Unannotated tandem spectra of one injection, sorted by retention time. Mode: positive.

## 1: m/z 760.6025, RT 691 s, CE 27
86.0960 3
184.0722 100
185.0753 24
186.0762 8

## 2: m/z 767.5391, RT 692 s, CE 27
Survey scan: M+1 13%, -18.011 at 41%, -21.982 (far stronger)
86.0959 2
120.9653 41
145.9970 3
146.9809 2
164.0071 94
165.0107 6
184.0720 8
441.2341 3
442.2378 4
578.5188 3
584.5001 4
603.5302 3
604.5339 50
625.5117 6
626.5156 100
644.5254 4
708.4855 4
724.4918 30
767.5303 24

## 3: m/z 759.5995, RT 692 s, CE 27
86.0960 2
184.0722 100
185.0752 12

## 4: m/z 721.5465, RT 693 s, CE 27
81.0694 2
83.0850 3
95.0849 4
97.1006 2
130.0491 3
184.0719 51
185.0755 11
186.0762 4
240.2384 2
266.2538 2
562.5433 4
578.5176 27
579.5204 19
580.5231 100

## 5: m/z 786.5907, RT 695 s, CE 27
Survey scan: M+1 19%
86.0960 3
184.0722 100
185.0755 24
186.0763 9
786.5870 2

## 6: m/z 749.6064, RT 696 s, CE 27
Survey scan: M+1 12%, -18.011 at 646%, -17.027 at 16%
86.0960 2
164.0072 2
184.0720 100
185.0755 17
186.0763 7
706.4823 2

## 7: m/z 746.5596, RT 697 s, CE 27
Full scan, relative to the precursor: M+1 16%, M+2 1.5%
81.0695 3
95.0851 4
109.1006 3
184.0721 35
566.5471 3
603.5311 9
604.5345 13
605.5375 100

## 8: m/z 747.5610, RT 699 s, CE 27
86.0960 2
184.0720 100
604.5339 5
605.5374 3
606.5402 19

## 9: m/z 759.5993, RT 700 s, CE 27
86.0960 3
184.0722 100
185.0753 12

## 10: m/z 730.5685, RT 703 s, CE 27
86.0960 2
184.0722 100
185.0754 14

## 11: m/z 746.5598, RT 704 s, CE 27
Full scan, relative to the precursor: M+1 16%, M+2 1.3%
81.0695 3
95.0850 4
97.1007 2
109.1006 3
184.0721 37
603.5308 9
604.5342 13
605.5373 100

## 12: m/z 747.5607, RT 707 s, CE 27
184.0721 100
185.0755 3
604.5342 5
605.5370 3
606.5403 21

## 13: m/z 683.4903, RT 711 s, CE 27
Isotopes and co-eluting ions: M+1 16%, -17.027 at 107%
440.2046 2
441.2070 5
442.2087 3
495.2617 2
496.2660 16
497.2690 50
498.2720 46
552.3284 12
553.3314 59
554.3342 92
608.3923 2
609.3937 30
610.3967 100
666.4590 48

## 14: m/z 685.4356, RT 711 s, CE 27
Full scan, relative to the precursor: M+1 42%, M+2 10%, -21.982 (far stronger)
685.2925 1
685.3206 1
685.4310 100
685.5703 1

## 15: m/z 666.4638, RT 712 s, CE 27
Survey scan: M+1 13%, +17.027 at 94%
385.1441 2
440.2034 8
441.2066 17
442.2094 12
495.2624 4
496.2660 33
497.2688 100
498.2718 97
552.3281 11
553.3314 60
554.3341 94
609.3940 13
610.3967 45
666.4593 8

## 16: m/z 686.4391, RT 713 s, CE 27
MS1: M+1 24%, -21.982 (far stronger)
137.0585 1
686.4343 100

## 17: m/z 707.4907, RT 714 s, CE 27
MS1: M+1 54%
90.0457 5
93.0781 4
118.0295 5
184.0721 36
185.0756 13
235.8223 4
261.9352 4
334.7787 5
495.2626 58
496.2660 64
551.3245 89
552.3278 100
566.5485 36
607.3860 53
608.3898 98
639.4920 30
663.4484 29
664.4517 38

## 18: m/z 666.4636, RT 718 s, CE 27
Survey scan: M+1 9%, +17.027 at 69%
385.1433 3
440.2032 8
441.2065 16
442.2094 11
495.2622 4
496.2659 31
497.2688 94
498.2719 100
552.3282 10
553.3312 58
554.3342 94
609.3935 13
610.3966 48
666.4587 9

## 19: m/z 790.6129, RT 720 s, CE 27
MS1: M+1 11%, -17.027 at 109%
86.0960 3
124.9990 2
184.0721 100
185.0756 43
186.0764 43
187.0798 9
605.5456 10
790.6081 4

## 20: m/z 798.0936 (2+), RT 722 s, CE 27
86.0960 4
146.9808 7
184.0720 100
185.0756 4
603.5323 2
625.5121 14
626.5159 5
749.5042 10
750.5078 4
786.5955 6
787.5989 3
808.5777 13
809.5803 6

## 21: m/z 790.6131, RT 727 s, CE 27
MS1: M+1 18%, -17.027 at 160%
86.0960 5
124.9990 2
184.0720 100
185.0755 43
186.0763 42
187.0798 9
605.5453 10
790.6076 3

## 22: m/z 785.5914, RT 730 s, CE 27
86.0960 3
184.0721 100
185.0754 11
785.5839 2

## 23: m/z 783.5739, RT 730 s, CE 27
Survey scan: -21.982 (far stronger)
86.0959 6
146.9807 12
184.0720 100
185.0755 12
578.5182 5
599.4969 2
600.4985 13
724.4903 6

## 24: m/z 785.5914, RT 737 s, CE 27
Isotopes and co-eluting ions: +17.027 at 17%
86.0959 3
184.0720 100
185.0754 11

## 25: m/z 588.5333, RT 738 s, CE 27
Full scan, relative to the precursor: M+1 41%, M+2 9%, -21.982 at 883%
148.8446 1
588.5284 100

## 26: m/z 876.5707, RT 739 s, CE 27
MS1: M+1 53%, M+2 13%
86.0959 10
146.9807 40
465.2342 3
547.4655 2
603.5304 18
625.5122 100
749.5040 72
808.5768 85

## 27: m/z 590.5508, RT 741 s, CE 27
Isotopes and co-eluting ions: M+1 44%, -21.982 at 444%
81.0694 2
93.0695 2
95.0850 2
119.0847 2
205.1933 2
206.1888 43
217.1937 3
220.2044 10
234.2199 91
356.3487 2
572.5361 40
590.5433 100

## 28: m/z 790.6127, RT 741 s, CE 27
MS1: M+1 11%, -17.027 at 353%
86.0960 4
109.1005 2
184.0720 100
185.0755 41
186.0763 37
187.0797 8
491.3700 6
493.3851 7
601.5159 4
605.5452 15
790.6096 3

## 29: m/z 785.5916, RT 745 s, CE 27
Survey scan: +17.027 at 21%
86.0959 3
184.0720 100
185.0754 11

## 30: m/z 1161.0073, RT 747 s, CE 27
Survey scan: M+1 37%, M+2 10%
591.4915 99
592.4948 100

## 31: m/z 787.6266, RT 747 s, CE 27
86.0960 3
184.0721 100
185.0754 12

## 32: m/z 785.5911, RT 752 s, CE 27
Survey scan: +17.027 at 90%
86.0960 3
184.0721 100
185.0755 12

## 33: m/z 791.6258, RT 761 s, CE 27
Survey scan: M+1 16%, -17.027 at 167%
86.0959 3
184.0721 100
185.0755 30
186.0763 21
187.0798 2
791.6198 3

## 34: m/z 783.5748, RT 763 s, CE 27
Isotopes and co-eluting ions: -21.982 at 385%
86.0959 5
124.9990 2
146.9807 7
184.0720 100
185.0755 12
335.2553 3
336.2587 3
578.5187 3
600.5018 7
600.5576 5
724.5543 4

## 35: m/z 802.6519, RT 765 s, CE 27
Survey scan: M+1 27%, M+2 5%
86.0960 3
184.0721 100
185.0755 14
622.6091 3
661.5998 3

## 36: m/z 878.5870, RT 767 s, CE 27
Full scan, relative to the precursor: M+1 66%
81.0692 2
86.0960 14
90.0644 3
95.0847 3
109.1004 2
146.9808 50
261.2196 2
285.2406 2
467.2502 2
547.4681 4
549.4844 5
563.4635 2
587.4614 2
605.5462 28
615.4946 4
627.5280 98
633.5057 2
751.5197 80
810.5928 100

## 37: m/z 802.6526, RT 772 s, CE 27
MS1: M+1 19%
86.0960 3
184.0721 100
185.0755 9

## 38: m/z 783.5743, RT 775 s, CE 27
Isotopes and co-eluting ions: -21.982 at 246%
86.0959 5
146.9809 4
184.0720 100
185.0756 11
599.5540 2
600.5012 2
600.5593 10
724.5505 10

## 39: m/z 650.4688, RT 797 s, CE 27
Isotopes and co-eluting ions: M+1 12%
335.2562 1
338.3394 1
339.3229 1
348.1781 1
349.1805 1
387.2330 1
441.2885 1
442.2921 2
443.2953 4
444.2986 3
593.3974 1
594.4022 2
650.4644 100

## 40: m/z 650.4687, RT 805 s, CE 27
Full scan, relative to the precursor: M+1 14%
335.2563 1
337.2711 1
338.3389 1
339.3227 1
348.1772 1
349.1805 1
350.1839 1
442.2921 2
443.2947 4
444.2983 3
593.3995 1
594.4020 2
632.6293 1
650.4640 100

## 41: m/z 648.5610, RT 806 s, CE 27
147.1159 10
291.1123 8
347.1747 25
348.1781 23
385.2265 9
386.2299 12
441.2889 52
442.2922 100
592.3958 36

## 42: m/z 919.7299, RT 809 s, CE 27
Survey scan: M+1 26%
158.9630 1
226.9499 1
317.2061 1
318.2101 1
319.2221 5
320.2254 4
321.2361 1
600.5023 1
601.5068 1
602.5150 1
603.5236 1
604.5265 1
621.4803 1
622.4831 1
623.4910 2
637.4749 4
638.4792 7
639.4850 12
919.7227 100

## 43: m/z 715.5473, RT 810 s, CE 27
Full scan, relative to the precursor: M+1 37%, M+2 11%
90.9761 4
647.5540 100

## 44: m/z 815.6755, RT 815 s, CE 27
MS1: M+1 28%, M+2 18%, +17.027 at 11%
81.0695 2
86.0959 3
95.0850 2
109.1006 2
184.0720 100
185.0755 11
197.0794 35
198.0828 8

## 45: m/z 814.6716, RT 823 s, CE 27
86.0959 3
95.0850 3
184.0720 100
197.0794 17
517.4214 6
519.4369 3
597.4835 3

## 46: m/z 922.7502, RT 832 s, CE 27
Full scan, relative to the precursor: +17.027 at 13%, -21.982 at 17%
319.2222 5
320.2254 3
321.2384 3
322.2422 2
604.5302 1
624.5001 1
638.4764 1
639.4905 4
640.4941 8
641.5019 3
642.5088 4
922.7462 100

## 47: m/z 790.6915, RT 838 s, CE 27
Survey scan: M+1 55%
81.0695 4
86.0960 3
95.0850 5
109.1006 4
121.1004 2
123.1161 2
135.1160 2
184.0720 100
185.0756 7
263.2351 2
491.4059 10
493.4216 32
517.4216 3
519.4371 10
545.4526 12
547.4684 10
573.4836 9
601.5147 9

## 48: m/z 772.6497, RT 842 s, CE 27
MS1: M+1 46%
89.0051 10
115.0205 29
143.0152 100
161.0256 6
184.0720 24
413.3053 7

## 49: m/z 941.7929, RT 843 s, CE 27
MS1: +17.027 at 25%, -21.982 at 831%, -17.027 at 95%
81.0691 5
95.0850 5
97.0753 5
108.0183 4
109.1005 5
125.0595 4
155.8351 4
221.1936 4
308.3524 4
336.3995 5
336.9421 4
593.4501 11
599.5006 7
600.5042 7
621.4796 9
630.5497 5
644.5307 7
873.6879 100
922.1281 4

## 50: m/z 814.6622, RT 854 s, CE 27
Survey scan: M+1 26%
81.0694 3
86.0958 3
95.0851 4
107.0848 2
109.1006 4
121.1003 3
123.1159 2
135.1159 3
149.1314 3
184.0720 100
197.0795 19
198.0827 9

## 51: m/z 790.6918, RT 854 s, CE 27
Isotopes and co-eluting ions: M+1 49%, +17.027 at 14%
81.0695 2
86.0960 2
95.0851 3
109.1005 3
184.0720 100
185.0754 8
491.4064 5
493.4219 16
517.4221 5
519.4371 6
545.4530 7
547.4684 11
573.4842 5
575.5005 4
577.5151 4
601.5159 3

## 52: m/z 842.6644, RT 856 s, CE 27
81.0695 5
86.0960 3
95.0851 6
107.0850 2
109.1006 4
121.1005 4
123.1161 4
135.1160 3
149.1316 2
184.0721 100
261.2195 3
263.2351 5
337.2715 4
543.4362 2
545.4529 47
547.4686 10
573.4846 3
597.4840 8
599.4996 28
601.5153 6
842.6570 2

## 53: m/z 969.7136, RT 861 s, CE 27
599.4988 7
621.4811 23
901.7192 100

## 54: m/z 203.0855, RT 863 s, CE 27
76.0358 74
107.0221 98
115.9536 100
131.1634 92
150.0668 90

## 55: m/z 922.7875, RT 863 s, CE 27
81.0694 27
95.0850 42
97.1003 17
109.1005 30
121.1003 21
123.1157 14
135.1156 20
263.2349 18
597.4838 31
599.4987 52
603.5287 43
605.5433 70
606.5453 39
607.5549 42
620.5250 36
621.5306 39
622.5387 30
623.5464 19
625.5142 100
627.5282 23
631.5613 15
640.4933 13

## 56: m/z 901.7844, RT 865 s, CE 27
81.0694 4
95.0850 4
109.1005 3
123.1160 2
263.2353 3
303.2272 4
599.4991 41
601.5065 4
602.5093 6
603.5120 7
604.5149 4
621.4810 100

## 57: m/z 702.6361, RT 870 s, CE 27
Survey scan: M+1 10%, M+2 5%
89.0052 16
90.0085 2
91.0010 7
115.0207 31
116.0240 7
117.0164 16
143.0155 100
144.0188 30
145.0111 54
161.0258 8
162.0294 2
163.0217 4
413.3061 2
414.3092 6
415.3070 6

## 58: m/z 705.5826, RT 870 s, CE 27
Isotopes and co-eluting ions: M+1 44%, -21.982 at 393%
145.0110 1
705.5778 100

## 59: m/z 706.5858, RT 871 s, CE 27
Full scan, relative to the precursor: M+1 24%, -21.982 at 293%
450.4637 1
478.4951 1
706.5810 100

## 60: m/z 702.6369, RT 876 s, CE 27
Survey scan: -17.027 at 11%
89.0051 17
91.0008 8
115.0205 32
116.0239 8
117.0163 15
143.0152 100
144.0187 29
145.0109 52
161.0256 8
162.0291 2
163.0214 4
413.3061 2
414.3083 4
415.3063 5

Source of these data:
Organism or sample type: Helicoverpa armigera
Instrument: Thermo Fusion Tribrid Orbitrap
Method: positive mode
Medium: artificial diet
Treatment: artificial diet (control)
Material: whole larvae
Time: early response (0.5-6 h)
Sample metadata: sample source: Early
Title: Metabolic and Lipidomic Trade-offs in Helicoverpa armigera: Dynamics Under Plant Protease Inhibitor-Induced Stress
